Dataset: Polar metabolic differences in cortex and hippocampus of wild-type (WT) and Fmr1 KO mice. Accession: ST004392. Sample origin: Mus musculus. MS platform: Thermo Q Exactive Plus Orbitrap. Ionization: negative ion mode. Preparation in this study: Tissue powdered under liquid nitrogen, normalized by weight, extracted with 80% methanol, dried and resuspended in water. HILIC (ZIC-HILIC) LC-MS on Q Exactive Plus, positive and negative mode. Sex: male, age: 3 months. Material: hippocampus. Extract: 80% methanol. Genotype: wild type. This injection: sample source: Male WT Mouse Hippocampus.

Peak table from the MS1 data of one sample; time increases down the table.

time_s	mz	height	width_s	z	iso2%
599	133.051	1.6e5	4	-	-
599	186.078	1.4e5	6	-	-
599	265.148	1.4e5	23	-	-
599	189.003	1.0e5	13	-	-
599	124.039	5.7e4	14	-	-
599	284.978	5.1e4	3	-	-
599	138.019	4.5e4	16	-	-
599	445.070	4.5e4	5	-	-
599	495.183	4.2e4	10	-	-
599	266.975	4.1e4	4	-	-
599	94.028	4.1e4	10	-	-
599	387.010	1.5e5	11	-	-
599	339.200	1.3e5	20	-	-
599	505.950	4.6e4	19	-	-
600	320.067	3.0e5	11	-	-
600	314.880	1.9e5	11	-	-
600	179.047	1.9e5	14	-	-
600	96.959	1.7e5	7	-	-
600	308.924	1.6e5	9	-	-
600	297.153	1.3e5	17	1	-
600	348.026	8.2e4	10	-	-
600	127.050	6.0e4	11	-	-
600	171.006	5.9e4	13	-	-
600	264.952	5.5e4	14	-	-
600	248.957	5.4e4	10	-	-
600	489.042	5.2e4	10	-	-
600	315.958	4.4e4	4	-	-
600	256.917	4.3e4	4	-	-
600	311.169	2.6e5	20	1	-
600	337.078	1.0e5	16	-	-
600	417.021	1.0e5	14	-	-
600	284.023	8.0e4	13	-	-
600	312.464	6.6e4	10	-	-
600	685.007	6.5e4	20	-	-
600	394.846	6.5e4	11	-	-
600	361.018	5.4e4	13	-	-
600	256.910	5.3e4	9	-	-
601	652.047	4.3e5	23	1	-
601	325.184	2.7e5	20	-	-
601	99.007	2.4e5	21	-	-
